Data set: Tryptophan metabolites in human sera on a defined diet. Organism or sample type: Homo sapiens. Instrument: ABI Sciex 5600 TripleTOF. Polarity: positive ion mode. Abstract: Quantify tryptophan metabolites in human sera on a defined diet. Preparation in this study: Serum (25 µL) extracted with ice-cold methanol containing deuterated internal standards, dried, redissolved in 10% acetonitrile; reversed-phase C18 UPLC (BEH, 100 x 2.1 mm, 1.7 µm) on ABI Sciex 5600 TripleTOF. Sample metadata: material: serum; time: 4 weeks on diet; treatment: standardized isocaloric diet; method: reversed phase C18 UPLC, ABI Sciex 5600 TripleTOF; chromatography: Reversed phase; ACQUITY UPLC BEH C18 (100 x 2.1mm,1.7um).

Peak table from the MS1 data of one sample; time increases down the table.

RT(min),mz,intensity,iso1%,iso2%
2.69,213.145,5.4e1,-,-
2.76,151.089,3.1e1,-,-
2.80,155.122,6.1e1,-,-
2.80,273.199,5.8e1,-,-
2.84,100.120,2.3e2,-,-
2.84,127.084,2.1e2,-,-
2.84,193.142,7.4e1,-,-
2.84,217.064,4.8e1,-,-
2.84,147.961,4.8e1,-,-
2.88,218.108,1.3e2,-,-
2.88,239.115,1.2e2,-,-
2.88,161.028,1.1e2,-,-
2.88,199.129,9.7e1,-,-
2.88,158.170,6.0e1,-,-
2.88,102.062,5.3e1,-,-
2.88,122.092,5.1e1,-,-
2.99,213.121,1.1e2,-,-
2.99,163.127,5.5e1,-,-
2.99,138.103,4.1e1,-,-
3.03,130.077,6.8e2,-,-
3.03,160.110,3.7e2,14,-
3.03,117.066,3.5e2,-,-
3.03,130.170,2.2e2,-,-
3.03,191.099,1.8e2,-,-
3.03,115.063,1.7e2,-,-
3.03,171.080,1.1e2,-,-
3.03,179.124,9.3e1,-,-
3.03,230.127,7.3e1,-,-
3.07,181.066,6.0e2,-,-
3.07,149.074,4.8e2,-,-
3.07,274.043,4.8e2,-,-
3.07,167.086,4.3e2,-,-
3.07,302.041,2.9e2,-,-
3.07,225.280,2.8e2,-,-
3.07,141.067,2.7e2,-,-
3.07,219.197,2.4e2,-,-
3.07,121.076,2.4e2,-,-
3.07,248.176,2.2e2,-,-
3.07,113.069,2.0e2,-,-
3.07,130.097,1.7e2,-,-
3.07,202.972,1.6e2,-,-
3.07,335.164,1.5e2,-,-
3.07,239.188,8.5e1,-,-
3.07,135.093,8.1e1,-,-
3.07,253.209,7.8e1,-,-
3.07,141.107,7.6e1,-,-
3.07,381.322,7.4e1,-,-
3.07,157.112,6.9e1,-,-
3.07,239.261,5.8e1,-,-
3.07,178.140,5.4e1,-,-
3.11,202.128,2.5e2,-,-
3.11,126.977,2.2e2,-,-
3.11,369.396,1.5e2,-,-
3.11,184.117,1.5e2,-,-
3.11,383.337,1.4e2,-,-
3.11,223.085,1.2e2,-,-
3.11,201.977,1.2e2,-,-
3.11,115.950,6.7e1,-,-
3.11,121.111,6.1e1,-,-
3.11,85.947,6.0e1,-,-
3.11,82.020,5.3e1,-,-
3.11,99.088,4.8e1,-,-
3.11,84.087,3.9e1,-,-
3.15,391.328,2.7e2,-,-
3.15,145.062,2.1e2,-,-
3.15,103.966,1.9e2,-,-
3.15,151.089,1.6e2,-,-
3.15,125.979,1.5e2,-,-
3.15,158.095,1.1e2,-,-
3.15,85.034,1.1e2,-,-
3.15,125.106,8.2e1,-,-
3.15,124.088,6.5e1,-,-
3.18,194.138,2.6e2,-,-
3.18,166.102,1.9e2,-,-
3.18,125.071,1.6e2,-,-
3.18,107.057,1.1e2,-,-
3.18,120.091,1.0e2,-,-
3.18,116.081,9.5e1,-,-
3.18,180.082,9.3e1,-,-
3.18,193.142,7.1e1,-,-
3.18,102.063,4.6e1,-,-
3.18,191.126,4.1e1,-,-
3.22,109.074,4.2e2,-,-
3.22,121.039,3.0e2,-,-
3.22,173.095,2.9e2,-,-
3.22,111.053,2.4e2,-,-
3.22,84.966,1.9e2,-,-
3.22,112.086,1.7e2,-,-
3.22,108.053,1.6e2,-,-
3.22,81.076,1.3e2,-,-
3.22,113.046,9.6e1,-,-
3.22,189.974,7.1e1,-,-
3.22,132.015,4.4e1,-,-
3.26,61.043,3.2e2,-,-
3.26,197.148,2.4e2,-,-
3.26,55.011,2.1e2,-,-
3.26,110.069,2.0e2,-,-
3.26,195.140,1.3e2,-,-
3.26,86.066,1.1e2,-,-
3.26,201.094,8.3e1,-,-
3.30,210.945,8.0e2,-,-
3.30,97.073,7.5e2,-,-
3.30,118.096,7.5e2,-,-
3.30,143.972,6.9e2,-,-
3.30,128.962,6.5e2,-,-
3.30,139.125,6.5e2,-,-
3.30,140.106,6.2e2,-,-
3.30,149.105,6.1e2,-,-
3.30,195.143,6.0e2,-,-
3.30,187.079,5.9e2,-,-
3.30,220.135,5.7e2,-,-
3.30,98.991,5.0e2,-,-
3.30,177.966,4.5e2,-,-
3.30,236.966,4.4e2,-,-
3.30,131.980,4.4e2,-,-
3.30,208.966,4.2e2,-,-
3.30,371.145,3.7e2,-,-
3.30,203.073,3.4e2,-,-
3.30,199.114,3.4e2,-,-
3.30,99.976,3.3e2,-,-
3.30,126.980,3.2e2,-,-
3.30,98.068,2.8e2,-,-
3.30,211.170,2.8e2,-,-
3.30,115.084,2.3e2,-,-
3.30,234.004,2.2e2,-,-
3.30,81.024,2.2e2,-,-
3.30,235.194,1.8e2,-,-
3.30,90.513,1.8e2,-,-
3.30,146.130,1.7e2,-,-
3.30,143.047,1.7e2,-,-
3.30,72.086,1.6e2,-,-
3.30,128.118,1.6e2,-,-
3.30,167.933,1.2e2,-,-
3.30,143.121,1.1e2,-,-
3.30,124.051,1.1e2,-,-
3.30,87.950,9.0e1,-,-
3.30,134.084,5.5e1,-,-
3.34,139.087,3.3e2,-,-
3.34,157.099,2.2e2,-,-
3.34,212.996,1.0e2,-,-
3.34,93.077,7.9e1,-,-
3.34,111.089,7.9e1,-,-
3.38,341.134,3.5e2,-,-
3.38,136.933,2.9e2,-,-
3.38,128.981,2.0e2,-,-
3.38,171.095,2.0e2,-,-
3.38,293.881,1.5e2,-,-
3.38,155.097,1.5e2,-,-
3.38,146.094,1.2e2,-,-
3.38,171.013,1.1e2,-,-
3.38,203.017,1.1e2,-,-
3.38,197.936,1.1e2,-,-
3.38,238.965,9.4e1,-,-
3.38,153.105,8.8e1,-,-
3.38,164.934,6.1e1,-,-
3.38,197.018,5.7e1,-,-
3.41,158.132,3.8e2,-,-
3.41,170.099,2.9e2,-,-
3.41,101.068,2.3e2,-,-
3.41,198.097,2.1e2,-,-
3.41,193.939,2.1e2,-,-
3.41,161.985,1.6e2,-,-
3.41,141.082,1.5e2,-,-
3.41,83.056,1.4e2,-,-
3.41,75.049,5.4e1,-,-
3.41,150.039,4.4e1,-,-
3.41,157.004,3.6e1,-,-
3.41,85.107,2.8e1,-,-
3.45,391.328,6.0e2,-,-
3.45,169.113,5.7e2,-,-
3.45,142.098,5.1e2,-,-
3.45,236.970,3.7e2,-,-
3.45,355.147,3.3e2,-,-
3.45,144.114,2.7e2,-,-
3.45,275.918,2.7e2,-,-
3.45,159.979,2.7e2,-,-
3.45,84.050,2.4e2,-,-
3.45,119.096,2.1e2,-,-
3.45,145.968,1.9e2,-,-
3.45,144.079,1.9e2,-,-
3.45,128.080,1.7e2,-,-
3.45,197.139,1.5e2,-,-
3.45,153.068,1.5e2,-,-
3.45,84.003,1.4e2,-,-
3.45,61.012,1.4e2,-,-
3.45,104.018,1.3e2,-,-
3.45,383.344,1.2e2,-,-
3.45,109.038,1.1e2,-,-
3.45,95.056,1.1e2,-,-
3.45,368.345,9.6e1,-,-
3.45,224.095,8.5e1,-,-
3.45,111.974,8.0e1,-,-
3.45,197.932,8.0e1,-,-
3.45,211.945,7.3e1,-,-
3.45,155.121,7.0e1,-,-
3.45,102.021,6.3e1,-,-
3.45,111.125,6.0e1,-,-
3.45,184.148,5.1e1,-,-
3.45,97.036,3.7e1,-,-
3.49,191.953,6.6e1,-,-
3.57,138.992,5.2e1,-,-
3.64,100.083,5.0e2,-,-
3.64,72.085,1.4e2,-,-
3.64,55.057,8.7e1,-,-
3.64,155.017,8.4e1,-,-
3.64,158.168,8.2e1,-,-
3.64,371.359,7.0e1,-,-
3.64,133.041,5.8e1,-,-
3.64,125.108,5.1e1,-,-
3.64,79.004,4.1e1,-,-
3.64,178.105,4.1e1,-,-
3.64,196.933,3.6e1,-,-
3.64,75.950,3.4e1,-,-
3.64,189.976,2.8e1,-,-
3.68,143.948,4.5e1,-,-
3.72,261.162,6.7e2,-,-
3.72,188.112,3.8e2,-,-
3.72,172.151,6.5e1,-,-
3.72,232.929,5.3e1,-,-
3.76,195.121,7.1e2,-,-
3.76,177.109,5.0e2,-,-
3.76,239.175,3.8e2,-,-
3.76,132.114,2.3e2,-,-
3.76,212.996,1.7e2,-,-
3.76,202.128,1.6e2,-,-
3.76,196.121,1.3e2,-,-
3.76,121.075,1.2e2,-,-
3.76,180.082,1.2e2,-,-
3.76,235.192,1.1e2,-,-
3.76,351.343,1.1e2,-,-
3.76,152.082,8.8e1,-,-
3.76,221.211,8.8e1,-,-
3.76,211.125,8.2e1,-,-
3.76,129.983,7.2e1,-,-
3.76,183.129,7.1e1,-,-
3.76,182.136,7.0e1,-,-
3.76,215.996,6.4e1,-,-
3.76,259.125,5.9e1,-,-
3.76,297.291,5.6e1,-,-
3.76,162.128,5.0e1,-,-
3.76,131.130,5.0e1,-,-
3.80,181.102,1.9e2,-,-
3.80,186.131,8.4e1,-,-
3.80,268.994,7.1e1,-,-
3.80,133.116,6.5e1,-,-
3.80,68.999,3.3e1,-,-
3.84,213.135,7.4e2,-,-
3.84,239.116,6.8e2,-,-
3.84,163.091,2.4e2,-,-
3.84,126.975,1.9e2,-,-
3.84,135.056,1.2e2,-,-
3.84,309.875,1.2e2,-,-
3.84,262.888,9.8e1,-,-
3.84,168.119,9.8e1,-,-
3.84,148.989,3.7e1,-,-
3.87,231.145,4.3e2,-,-
3.87,113.069,1.5e2,-,-
3.87,155.091,1.2e2,-,-
3.91,141.972,7.8e2,-,-
3.91,195.085,7.4e2,-,-
3.91,219.197,5.6e2,-,-
3.91,367.342,5.5e2,-,-
3.91,391.330,5.3e2,-,-
3.91,99.977,4.8e2,-,-
3.91,129.081,4.1e2,-,-
3.91,313.178,3.9e2,-,-
3.91,127.050,3.7e2,-,-
3.91,122.107,3.3e2,-,-
3.91,109.074,2.9e2,-,-
3.91,172.993,2.3e2,-,-
3.91,100.940,2.2e2,-,-
3.91,139.089,2.2e2,-,-
3.91,124.098,2.1e2,-,-
3.91,198.136,1.9e2,-,-
3.91,153.069,1.6e2,-,-
3.91,270.917,1.6e2,-,-
3.91,210.133,1.3e2,-,-
3.91,132.016,1.3e2,-,-
3.91,191.953,1.2e2,-,-
3.91,179.123,1.2e2,-,-
3.91,128.079,1.1e2,-,-
3.91,115.062,9.5e1,-,-
3.91,163.956,8.5e1,-,-
3.91,85.035,8.2e1,-,-
3.91,238.968,7.7e1,-,-
3.91,186.166,6.0e1,-,-
3.91,83.055,5.1e1,-,-
3.91,109.037,4.6e1,-,-
3.95,146.074,4.8e2,-,-
3.95,227.161,7.5e1,-,-
3.95,125.996,3.8e1,-,-
3.99,230.124,7.6e1,-,-
3.99,342.133,5.9e1,-,-
4.03,245.124,1.7e2,-,-
4.03,217.883,6.5e1,-,-
4.07,201.130,1.9e2,-,-
4.07,170.132,1.7e2,-,-
4.07,153.070,1.4e2,-,-
4.07,270.921,1.2e2,-,-
4.07,215.037,7.5e1,-,-
4.07,171.097,7.0e1,-,-
4.07,213.946,4.8e1,-,-
4.07,183.084,4.5e1,-,-
4.10,187.115,6.8e2,-,-
4.10,137.073,4.2e2,-,-
4.10,166.103,2.2e2,-,-
4.10,109.074,2.0e2,-,-
4.10,138.070,1.9e2,-,-
4.10,127.088,1.5e2,-,-
4.10,111.053,1.2e2,-,-
4.10,358.241,1.2e2,-,-
4.10,327.114,9.3e1,-,-
4.10,125.071,8.5e1,-,-
4.10,184.114,7.6e1,-,-
4.10,190.126,7.1e1,-,-
4.10,158.018,6.4e1,-,-
4.14,87.051,3.6e2,-,-
4.14,171.165,3.1e2,-,-
4.14,197.101,1.3e2,-,-
4.14,233.153,1.1e2,-,-
4.14,273.199,6.0e1,-,-
4.14,132.976,3.7e1,-,-
4.18,141.104,4.7e2,-,-
4.18,95.092,3.8e2,-,-
4.18,173.096,2.6e2,-,-
4.18,258.126,2.4e2,-,-
4.18,234.117,2.0e2,-,-
4.18,105.078,1.9e2,-,-
4.18,81.076,1.6e2,-,-
4.18,221.142,1.5e2,-,-
4.18,275.194,1.4e2,-,-
4.18,355.149,1.1e2,-,-
4.18,225.134,1.1e2,-,-
4.18,237.962,9.5e1,-,-
4.18,372.143,8.8e1,-,-
4.18,175.056,7.0e1,-,-
4.18,384.347,6.4e1,-,-
4.18,219.128,5.8e1,-,-
4.18,148.108,5.0e1,-,-
4.18,152.120,4.6e1,-,-
4.18,127.062,4.2e1,-,-
4.22,225.281,1.9e2,-,-
4.22,119.098,1.0e2,-,-
4.22,79.060,9.4e1,-,-
4.22,209.100,9.1e1,-,-
4.26,352.352,7.6e2,-,-
4.26,211.116,4.4e2,-,-
4.26,153.106,4.4e2,-,-
4.26,172.010,1.8e2,-,-
4.26,102.100,1.6e2,-,-
4.26,354.361,1.4e2,-,-
4.26,158.097,1.2e2,-,-
4.26,201.027,1.1e2,-,-
4.26,223.084,9.7e1,-,-
4.26,109.037,7.8e1,-,-
4.26,199.130,7.2e1,-,-
4.26,257.274,4.9e1,-,-
4.30,283.206,5.4e2,-,-
4.30,128.082,1.0e2,-,-
4.30,268.134,7.7e1,-,-
4.33,128.117,8.3e2,-,-
4.33,174.130,4.1e2,-,-
4.33,111.089,2.9e2,-,-
4.33,175.132,1.7e2,-,-
4.33,132.077,1.7e2,-,-
4.33,147.126,1.6e2,-,-
4.33,99.956,1.6e2,-,-
4.33,171.014,1.6e2,-,-
4.33,110.018,1.4e2,-,-
4.33,256.291,1.4e2,-,-
4.33,121.038,1.3e2,-,-
4.33,93.077,1.2e2,-,-
4.33,97.960,1.1e2,-,-
4.33,271.293,1.1e2,-,-
4.33,118.947,8.9e1,-,-
4.33,185.003,8.8e1,-,-
4.33,149.072,8.4e1,-,-
4.37,121.111,7.1e1,-,-
4.37,137.999,4.0e1,-,-
4.37,83.946,3.6e1,-,-
4.41,233.121,4.8e2,-,-
4.41,126.066,4.1e2,-,-
4.41,313.181,4.0e2,-,-
4.41,139.020,4.0e2,-,-
4.41,200.095,4.0e2,-,-
4.41,131.980,2.4e2,-,-
4.41,253.207,2.3e2,-,-
4.41,91.061,2.2e2,-,-
4.41,166.101,2.0e2,-,-
4.41,160.979,1.9e2,-,-
4.41,110.969,1.9e2,-,-
4.41,143.094,1.9e2,-,-
4.41,209.103,1.9e2,-,-
4.41,135.958,1.6e2,-,-
4.41,239.261,1.5e2,-,-
4.41,116.982,1.5e2,-,-
4.41,235.196,1.5e2,-,-
4.41,355.154,1.4e2,-,-
4.41,161.152,1.3e2,-,-
4.41,140.001,1.3e2,-,-
